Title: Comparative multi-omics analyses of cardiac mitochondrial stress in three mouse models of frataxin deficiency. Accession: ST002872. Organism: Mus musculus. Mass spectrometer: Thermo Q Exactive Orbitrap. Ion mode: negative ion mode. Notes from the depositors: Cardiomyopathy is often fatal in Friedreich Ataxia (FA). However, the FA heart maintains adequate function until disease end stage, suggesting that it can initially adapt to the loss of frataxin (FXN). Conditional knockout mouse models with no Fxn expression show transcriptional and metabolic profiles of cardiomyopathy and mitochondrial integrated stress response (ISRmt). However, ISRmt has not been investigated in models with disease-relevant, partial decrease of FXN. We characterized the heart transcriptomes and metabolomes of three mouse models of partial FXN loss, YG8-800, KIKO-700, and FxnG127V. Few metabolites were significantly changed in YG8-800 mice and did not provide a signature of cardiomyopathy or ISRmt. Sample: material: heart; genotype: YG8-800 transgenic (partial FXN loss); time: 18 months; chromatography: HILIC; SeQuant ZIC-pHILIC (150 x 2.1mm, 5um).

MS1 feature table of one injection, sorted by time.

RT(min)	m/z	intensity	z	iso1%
17.87	410.987	3.3e4	-	-
17.90	214.981	7.7e4	-	-
17.90	168.005	4.8e4	-	-
17.90	141.022	3.9e4	-	-
17.90	150.001	3.0e4	-	-
17.90	416.972	2.8e4	-	-
17.90	368.977	2.7e4	-	-
17.92	141.012	3.1e4	-	-
17.94	223.020	2.7e5	-	-
17.94	305.023	1.5e5	-	-
17.94	256.992	1.3e5	-	-
17.94	116.972	1.1e5	-	-
17.94	143.991	9.0e4	-	-
17.94	387.026	7.5e4	-	-
17.94	328.984	5.7e4	-	-
17.94	141.023	4.2e4	-	-
17.94	469.029	3.4e4	-	-
17.94	334.969	2.9e4	-	-
17.94	149.061	2.9e4	-	-
17.94	141.012	2.8e4	-	-
17.96	122.025	2.6e5	-	-
17.96	261.017	4.6e4	-	-
17.96	118.970	3.8e4	-	-
17.96	374.961	3.4e4	-	-
17.96	101.981	2.8e4	-	-
17.96	427.018	2.4e4	-	-
17.99	146.966	2.8e5	-	-
17.99	137.004	2.4e5	-	-
17.99	119.031	3.3e4	-	-
17.99	119.031	2.6e4	-	-
17.99	296.984	2.6e4	-	-
18.03	201.026	2.7e5	1	10
18.03	283.029	5.6e4	-	-
18.05	299.007	2.8e4	-	-
18.10	133.014	1.9e5	1	5
18.10	103.004	1.6e5	-	-
18.10	103.999	4.5e4	-	-
18.12	153.991	3.6e4	-	-
18.12	138.980	2.5e4	-	-
18.19	156.921	2.5e4	-	-
18.21	132.982	2.5e4	-	-
18.24	154.975	7.6e4	-	-
18.26	181.009	1.4e5	-	-
18.28	107.025	3.3e5	-	-
18.28	92.011	2.5e5	-	-
18.28	91.004	9.2e4	-	-
18.28	90.020	8.9e4	-	-
18.28	171.006	2.8e4	-	-
18.28	138.910	2.5e4	-	-
18.35	201.906	8.8e4	-	-
18.35	161.914	6.1e4	-	-
18.35	142.026	5.1e4	-	-
18.35	159.965	3.2e4	-	-
18.38	186.958	3.6e4	-	-
18.38	196.895	2.4e4	-	-
18.40	101.981	9.7e4	-	-
18.42	73.017	6.5e4	-	-
18.42	118.015	4.5e4	-	-
18.42	142.014	3.3e4	-	-
18.44	242.985	2.6e4	-	-
18.51	114.936	1.7e5	-	-
18.51	346.056	9.3e4	-	-
18.51	124.004	5.5e4	-	-
18.51	176.984	4.5e4	-	-
18.51	173.009	4.1e4	-	-
18.51	393.093	2.9e4	-	-
18.51	147.947	2.9e4	-	-
18.51	194.946	2.8e4	-	-
18.51	145.014	2.4e4	-	-
18.54	182.989	4.1e4	-	-
18.54	139.004	3.7e4	-	-
18.54	118.952	2.3e4	-	-
18.56	181.947	1.6e5	-	-
18.56	148.970	2.3e4	-	-
18.58	137.004	1.5e5	-	-
18.58	143.991	1.2e5	-	-
18.58	250.948	1.0e5	-	-
18.58	255.233	9.4e4	-	-
18.58	263.035	8.8e4	-	-
18.58	191.020	8.0e4	-	-
18.58	100.986	6.9e4	-	-
18.58	119.947	6.1e4	-	-
18.58	256.991	5.9e4	-	-
18.58	204.971	5.8e4	-	-
18.58	172.970	5.5e4	-	-
18.58	134.895	5.3e4	-	-
18.58	174.947	4.0e4	-	-
18.58	395.090	3.8e4	-	-
18.58	200.955	2.8e4	-	-
18.60	183.984	4.3e4	-	-
18.60	166.054	4.0e4	-	-
18.60	188.939	3.2e4	-	-
18.60	142.999	2.8e4	-	-
18.60	231.978	2.7e4	-	-
18.67	115.004	3.1e5	-	-
18.67	124.004	1.2e5	-	-
18.69	131.036	3.1e5	-	-
18.75	232.975	1.8e5	-	-
18.75	249.978	1.6e5	-	-
18.75	291.989	7.3e4	-	-
18.75	113.996	6.8e4	-	-
18.75	98.001	6.1e4	-	-
18.75	245.053	5.3e4	-	-
18.75	86.008	3.8e4	-	-
18.78	234.976	2.0e5	-	-
18.78	106.015	5.1e4	-	-
18.78	157.971	4.6e4	-	-
18.78	122.072	4.5e4	-	-
18.78	151.071	3.4e4	-	-
18.80	236.971	7.3e4	-	-
18.80	164.058	5.1e4	-	-
18.80	205.046	4.8e4	-	-
18.80	216.052	4.7e4	-	-
18.80	188.020	4.2e4	-	-
18.80	134.000	4.0e4	-	-
18.80	204.089	4.0e4	-	-
18.80	156.078	3.9e4	-	-
18.82	115.999	1.5e5	-	-
18.82	146.009	9.8e4	-	-
18.82	100.988	9.2e4	-	-
18.82	173.020	8.0e4	-	-
18.82	185.047	6.3e4	-	-
18.82	135.044	4.5e4	-	-
18.82	103.023	4.5e4	-	-
18.82	168.030	4.4e4	-	-
18.82	218.042	4.0e4	-	-
18.82	109.017	3.9e4	-	-
18.84	113.007	5.6e4	-	-
18.84	117.046	5.0e4	-	-
18.88	98.028	5.5e4	-	-
18.88	143.071	4.1e4	-	-
18.90	156.030	2.8e5	-	-
18.90	127.999	2.4e5	-	-
18.90	124.004	1.8e5	-	-
18.90	160.025	1.6e5	-	-
18.90	143.010	1.6e5	-	-
18.90	158.009	1.0e5	-	-
18.90	175.036	9.2e4	-	-
18.90	126.965	6.1e4	-	-
18.90	174.016	5.8e4	-	-
18.90	119.010	5.2e4	-	-
18.92	118.999	1.4e5	-	-
18.92	158.021	5.7e4	-	-
18.96	148.025	1.6e5	-	-
18.96	172.025	1.6e5	-	-
18.96	217.046	1.0e5	-	-
18.96	97.012	8.3e4	-	-
18.96	74.020	6.8e4	-	-
18.96	200.031	6.4e4	-	-
18.96	103.040	6.0e4	-	-
18.96	101.007	5.8e4	-	-
18.96	87.028	5.5e4	-	-
18.96	164.020	5.1e4	-	-
18.96	215.031	4.8e4	-	-
18.99	149.009	2.5e5	-	-
18.99	214.047	1.3e5	-	-
18.99	199.036	1.1e5	-	-
19.01	134.000	6.5e4	-	-
19.03	159.041	3.1e5	-	-
19.03	217.003	2.4e5	-	-
19.03	96.020	2.4e5	-	-
19.03	90.010	2.4e5	-	-
19.03	103.015	2.3e5	-	-
19.03	114.936	2.1e5	-	-
19.03	158.046	1.9e5	-	-
19.03	96.033	1.9e5	-	-
19.03	196.036	1.9e5	-	-
19.03	163.051	1.7e5	-	-
19.03	146.046	1.7e5	-	-
19.03	224.068	1.6e5	-	-
19.03	237.063	1.5e5	-	-
19.03	147.020	1.3e5	-	-
19.03	215.042	1.2e5	-	-
19.03	251.079	1.2e5	-	-
19.03	256.058	1.2e5	-	-
19.03	253.058	1.1e5	-	-
19.03	131.010	1.1e5	-	-
19.03	200.068	1.1e5	-	-
19.03	147.041	1.1e5	-	-
19.03	76.012	1.0e5	-	-
19.03	223.047	9.7e4	-	-
19.03	116.934	9.5e4	-	-
19.03	181.026	9.3e4	-	-
19.03	241.058	9.2e4	-	-
19.03	213.063	9.1e4	-	-
19.03	199.047	8.9e4	-	-
19.03	152.010	8.5e4	-	-
19.03	86.000	8.5e4	-	-
19.03	264.074	7.9e4	-	-
19.03	213.052	7.5e4	-	-
19.03	92.014	6.8e4	-	-
19.03	203.068	5.7e4	-	-
19.03	140.023	5.7e4	-	-
19.05	169.025	3.3e5	-	-
19.05	122.025	3.3e5	-	-
19.05	121.004	3.2e5	-	-
19.05	207.052	3.1e5	-	-
19.05	183.041	3.0e5	-	-
19.05	165.030	2.9e5	-	-
19.05	142.014	2.8e5	-	-
